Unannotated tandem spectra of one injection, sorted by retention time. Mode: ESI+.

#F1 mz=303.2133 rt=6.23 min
strong (>30%): 301.1404
medium (5-30%): 117.0711 119.0854 121.1015 123.1180 135.1151 147.1183 163.1517 195.1149 215.1768 259.2097
weak (<5%): 149.0943 243.2126 285.2163

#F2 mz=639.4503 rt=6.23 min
strong (>30%): 333.2038 359.2181 361.2329
medium (5-30%): 109.1068 133.1079 147.1110 261.0753 273.1836 295.1282 299.1725 303.1926 345.2333 406.1977 611.1723

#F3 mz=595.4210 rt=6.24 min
strong (>30%): 95.0880 156.0785 163.1071 186.0924 202.0885 239.0926 257.1386 269.1366 292.1920 303.1856 315.1937 347.1772 460.1980 592.3057

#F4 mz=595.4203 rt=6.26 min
strong (>30%): 109.0590 128.0642 151.1139 223.1246 257.1047 266.1154 272.1451 287.1623 303.1916 310.1236 315.1929 316.1955 359.1249 467.4106

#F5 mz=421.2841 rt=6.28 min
strong (>30%): 205.0839 207.0981 221.1136 247.1279 263.1608 264.1634 317.1705 317.2037 333.1657 375.2159 385.2266 388.2528 419.2433 419.2806

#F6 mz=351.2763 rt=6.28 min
strong (>30%): 305.2077 323.2566 333.2375
medium (5-30%): 163.1133 180.1119 197.1970 211.1297 277.2115 285.2146 287.2028 306.2132 319.2256 323.2195 349.1838

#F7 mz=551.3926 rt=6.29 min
strong (>30%): 199.0026 199.0953 233.1147 251.1490 303.1923 317.1757 337.2356 341.1044 346.1137 346.1508 363.2056 465.2585 489.4118 549.2939

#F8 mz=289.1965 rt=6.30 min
strong (>30%): 100.1106 117.0711 136.1255 140.1060 144.0983 160.1330 161.1368 163.1061 177.0934 182.0534 211.0603 231.0835 274.2228 287.3106

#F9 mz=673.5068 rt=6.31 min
strong (>30%): 303.1912 337.2302 359.2171
medium (5-30%): 177.1241 188.0794 205.1582 217.0783 304.1962 338.2364 357.1982 360.2174 361.2319 362.2356 391.2504

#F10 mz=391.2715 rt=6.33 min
strong (>30%): 275.1597 289.1747 318.1726 373.2365 389.2678
medium (5-30%): 149.0224 201.1646 233.1483 235.1277 247.1635 276.1668 305.1760 317.1901 371.2152

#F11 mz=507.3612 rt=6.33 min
strong (>30%): 155.1154 185.0786 195.1031 215.0894 247.0630 249.1538 287.1423 295.2104 301.1433 347.1626 372.1308 401.2358 425.2300 436.2323

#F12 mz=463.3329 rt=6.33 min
strong (>30%): 98.0486 104.0513 131.0906 161.1308 165.1288 178.0960 180.9971 256.1027 261.0208 275.1343 277.1747 291.1895 301.2173 461.2365

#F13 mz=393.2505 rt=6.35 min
strong (>30%): 275.1599 289.1770
medium (5-30%): 121.0250 162.0593 223.1303 233.1510 247.1630 248.1732 249.1790 269.1316 276.1641 290.1782 356.2162 391.2455

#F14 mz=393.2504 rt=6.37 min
strong (>30%): 223.1297 275.1621 289.1766
medium (5-30%): 133.0262 224.1324 231.1358 233.1518 247.1662 248.1721 269.1357 276.1650 290.1807 318.1805 391.2444

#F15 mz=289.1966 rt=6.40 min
strong (>30%): 93.0692 116.1044 123.0824 153.0876 158.1225 177.0885 211.0030 218.1122 243.1752 254.1134 273.1806 273.2201 286.3130 287.3063

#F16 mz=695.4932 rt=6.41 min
strong (>30%): 359.2189
medium (5-30%): 360.2213 361.2294 363.2491
weak (<5%): 357.2021 362.2328

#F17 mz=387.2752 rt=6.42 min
strong (>30%): 211.1418 237.1617 282.1705 324.3474 385.2346
medium (5-30%): 98.0725 131.0681 151.1070 211.0652 223.1758 236.1484 261.1371 290.7692 311.2133

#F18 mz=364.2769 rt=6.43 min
strong (>30%): 105.0669 141.0808 142.1014 145.0965 151.0908 217.1565 268.1457 286.3073 301.2131 302.2143 319.2268 347.2569 361.2241 362.2324

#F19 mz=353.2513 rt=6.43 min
strong (>30%): 291.1936
medium (5-30%): 107.0816 109.1009 121.1000 193.1200 223.1332 233.1518 247.1605 273.1852 289.1816 292.1974 307.1819 351.2635 351.2937

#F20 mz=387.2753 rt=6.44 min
strong (>30%): 163.0720 176.0969 177.0462 189.0828 201.1199 211.1505 221.1233 235.1220 257.1042 336.2603 349.1275 356.2145 371.2223 385.2312

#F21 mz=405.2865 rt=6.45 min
strong (>30%): 151.8590 195.0674 220.1183 237.0882 315.1531 387.2616 388.2517 403.2497
medium (5-30%): 149.0544 183.0810 200.9986 273.1974 299.1493 315.2029

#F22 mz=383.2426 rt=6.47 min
strong (>30%): 121.1018 137.1006 139.0343 167.0682 179.1097 197.1576 199.1128 227.0964 235.1306 243.1755 287.9193 319.2253 320.1608 381.1994

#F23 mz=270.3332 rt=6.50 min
strong (>30%): 96.0863 98.9831 105.0740 124.1184 125.0914 138.9686 147.0857 163.0314 171.0372 183.1403 191.1820 192.0911 222.0980 248.1565

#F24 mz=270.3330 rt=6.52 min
strong (>30%): 113.1028 137.1354 137.9709 158.9635 161.1292 179.1468 180.1470 181.1554 207.1358 210.1901 214.1394 219.0773 225.1527 227.1965

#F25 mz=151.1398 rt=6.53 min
strong (>30%): 120.0787 134.0961 135.1038
medium (5-30%): 107.0713 108.9865 110.0111 118.0639 121.0295 121.0870 122.0563 131.0704 133.0714 136.1064 137.1167

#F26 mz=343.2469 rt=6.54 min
strong (>30%): 203.1785 227.0432 241.1807 253.1563 257.1871 279.1942 289.1765 299.1539 299.2006 301.2109 303.2294 319.2231 327.2294 341.2091

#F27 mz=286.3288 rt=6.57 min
strong (>30%): 103.0794 112.9188 128.0600 134.9767 147.1194 231.1143 239.1793 258.1677 265.1478 267.1429 283.1537 284.1629 284.2992 284.3374

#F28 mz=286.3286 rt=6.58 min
strong (>30%): 97.9680 158.0765 163.1532 170.9615 180.0749 197.0289 211.1157 229.1369 240.1620 265.1416 268.2990 283.1589 284.1561 284.2919

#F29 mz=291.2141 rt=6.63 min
strong (>30%): 273.1837 289.1763
medium (5-30%): 111.0782 133.0619 134.0697 144.1030 149.0232 160.1334 175.1108 223.1331 245.1844 247.1648 267.1821 289.1384

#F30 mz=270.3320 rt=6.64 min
strong (>30%): 91.0549 97.0857 119.0955 135.1155 157.0451 160.1315 177.1663 186.0495 195.1759 217.0820 220.0948 229.0317 231.8502 258.1327

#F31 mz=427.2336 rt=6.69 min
strong (>30%): 359.2174
medium (5-30%): 360.2219 361.2264
weak (<5%): 135.0808 157.0987 174.1534 175.0712 273.2007 291.1970 313.1774 351.1794 360.0317 381.2063 427.2276

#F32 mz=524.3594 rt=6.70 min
strong (>30%): 356.2090 356.7108
medium (5-30%): 307.1676 322.1893 347.1468 357.2105 357.7166 358.2043 359.2148 365.2099 521.3470
weak (<5%): 188.0975 315.1689 325.1293

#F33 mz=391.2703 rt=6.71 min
strong (>30%): 234.1553 263.1617
medium (5-30%): 111.0782 143.0733 149.0238 153.0236 165.0529 171.0944 196.1028 264.1578 287.1632 293.1938 337.1915 389.1623

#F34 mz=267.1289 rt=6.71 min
strong (>30%): 93.0673 121.0997 139.0953 145.0965 160.0871 177.1257 181.0511 185.1359 188.0908 209.0248 223.1346 245.0502 247.1262 255.1329

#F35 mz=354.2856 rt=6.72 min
strong (>30%): 291.1947
medium (5-30%): 125.0953 199.1293 223.1323 273.1842 292.1971 319.2246
weak (<5%): 109.1003 131.0832 143.0869 145.1030 153.0896 274.1899 293.1993

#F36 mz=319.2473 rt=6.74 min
strong (>30%): 237.1628 317.2073
medium (5-30%): 145.0973 157.0997 159.1144 175.1091 183.1169 195.1163 197.1353 201.1275 247.1674 255.1740 273.1833 301.2122

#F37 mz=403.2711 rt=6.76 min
strong (>30%): 301.1394
medium (5-30%): 191.1105 192.1121 196.1278 207.0987 209.1284 217.1178 302.1406 317.1660 359.2228 370.2505 385.2311 386.2411 401.2321

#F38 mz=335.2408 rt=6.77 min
strong (>30%): 206.1273 235.1294 247.1302 275.1615 291.1949
medium (5-30%): 147.0772 223.1327 236.1307 248.1353 263.1600 273.1827 292.1975 318.2131 319.2245

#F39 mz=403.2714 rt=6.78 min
strong (>30%): 301.1391
medium (5-30%): 163.1076 193.0797 195.1008 217.1180 218.1307 257.1469 273.1461 302.1415 357.1997 385.2295 386.2364 401.2240 401.2786

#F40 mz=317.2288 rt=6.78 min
strong (>30%): 117.0671 131.0837 143.0867 145.1019 147.0842 149.1313 213.1630 227.1863 237.1642 255.1739 273.1815 301.2156 315.1950 315.2236

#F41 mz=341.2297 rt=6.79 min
strong (>30%): 107.0898 109.1009 133.1018 175.0843 187.1068 187.1449 197.0933 206.0661 217.0995 253.1975 275.1998 301.1536 319.2142 339.1566

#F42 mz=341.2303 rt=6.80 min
strong (>30%): 121.0690 157.1008 160.1048 163.0709 181.0699 203.0890 226.1407 298.9670 301.1283 307.2227 313.1880 313.6707 319.1859 321.2376

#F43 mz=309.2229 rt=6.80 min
strong (>30%): 119.0858 123.1162 185.1296 191.1788 249.1820 261.1815 267.1086 269.1056 273.2600 274.1523 275.1977 289.2188 307.2193 307.2547

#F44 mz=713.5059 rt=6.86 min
strong (>30%): 377.2288
medium (5-30%): 378.2306 379.2316
weak (<5%): 177.0516 247.1687 319.1822 359.2217 360.2230 361.2386 375.1975 381.2140 396.2656 403.2355 421.2844

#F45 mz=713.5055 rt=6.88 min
strong (>30%): 377.2289
medium (5-30%): 359.2174 360.2194 378.2317
weak (<5%): 166.0434 197.0933 261.1491 275.1699 361.2307 379.2367 399.2263 401.2120 403.2507 481.2809

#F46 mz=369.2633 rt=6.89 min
strong (>30%): 135.0831 137.0590 277.1798 309.2001 367.2845
medium (5-30%): 107.0864 151.0802 165.0934 176.0045 195.1536 236.1362 274.1028 323.2169 327.2029

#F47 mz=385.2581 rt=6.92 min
strong (>30%): 127.0039 137.0982 145.0990 159.0189 219.1275 246.1131 251.1878 263.1220 264.1126 265.1045 269.1146 309.2001 356.7129 367.2495

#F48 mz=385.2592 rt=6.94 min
strong (>30%): 149.8840 157.0899 167.0692 169.1089 193.0824 203.1733 228.1350 231.1628 309.1988 315.8029 325.3336 334.2853 368.1804 383.2120

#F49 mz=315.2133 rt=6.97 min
strong (>30%): 109.1008 121.0623 121.1105 128.0622 160.0819 182.1128 207.2131 211.1417 213.0457 221.1350 248.1312 254.1938 303.6818 313.2138

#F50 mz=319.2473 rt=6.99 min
strong (>30%): 317.2071
medium (5-30%): 97.0660 141.0949 143.0874 149.0970 157.0698 161.1285 171.1177 175.1143 273.1817 275.2009 305.2513 314.6897 317.1684

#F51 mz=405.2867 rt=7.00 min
strong (>30%): 107.0527 163.1074 205.1243 221.1557 315.1587 329.2065 368.1343 387.2538 389.2007 403.2427
medium (5-30%): 93.0711 143.0993 180.0829 263.1281

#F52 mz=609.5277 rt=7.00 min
strong (>30%): 147.0783 159.1139 183.1171 199.1426 211.1432 286.3095 288.9279 289.1761 305.2443 345.2395 397.3137 517.4058 563.4441 564.4449

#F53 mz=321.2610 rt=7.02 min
strong (>30%): 91.0586 133.1016 161.0945 165.1316 171.1150 219.1728 245.1890 252.2229 254.1957 275.2032 300.1514 306.2499 319.1915 319.2255

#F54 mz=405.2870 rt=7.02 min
strong (>30%): 387.2489 389.2006 403.2423
medium (5-30%): 97.9700 223.1369 227.0990 248.0904 250.1603 251.1257 273.1451 359.2185 361.1688 386.2339 390.2018

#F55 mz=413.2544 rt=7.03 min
strong (>30%): 345.2387
medium (5-30%): 105.1076 145.0125 153.1283 163.1125 254.1259 275.2106 293.1900 301.2246 335.2223 346.2421 370.1913 393.2918 411.2454

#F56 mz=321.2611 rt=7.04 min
strong (>30%): 119.0857 143.0861 145.1001 149.0941 245.1900 255.1718 263.2013 273.1816 274.1880 275.1979 277.2092 301.2148 303.2327 319.2229

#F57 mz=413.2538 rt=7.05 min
strong (>30%): 345.2373
medium (5-30%): 121.0907 151.0775 153.0677 168.1138 173.0991 174.0849 246.1101 247.0882 255.1006 271.8796 346.2446 390.2272 411.2472

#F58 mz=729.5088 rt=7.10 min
strong (>30%): 389.1981 407.2089
medium (5-30%): 333.1700 345.2392 390.2008 391.2043 405.2584 406.2617 408.2129 409.2169 727.4614
weak (<5%): 342.2113 346.2378 403.2477

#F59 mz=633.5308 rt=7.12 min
strong (>30%): 109.0989 129.0726 131.0834 133.0982 135.1171 185.1295 197.1335 209.1293 305.2453 309.2005 329.1768 345.2369 346.2402
medium (5-30%): 587.4445

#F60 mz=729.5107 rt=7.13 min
strong (>30%): 389.1979 407.2086
medium (5-30%): 178.0981 315.1630 333.1703 341.2079 345.2394 390.2028 391.2032 393.1917 405.2564 408.2137 409.2100 727.4553

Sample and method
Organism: Cyanobacteria
MS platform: maXis
Preparation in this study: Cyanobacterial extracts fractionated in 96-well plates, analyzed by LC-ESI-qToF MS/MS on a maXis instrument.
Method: LC-ESI-qToF MS/MS, maXis
Study: Cyanobacteria
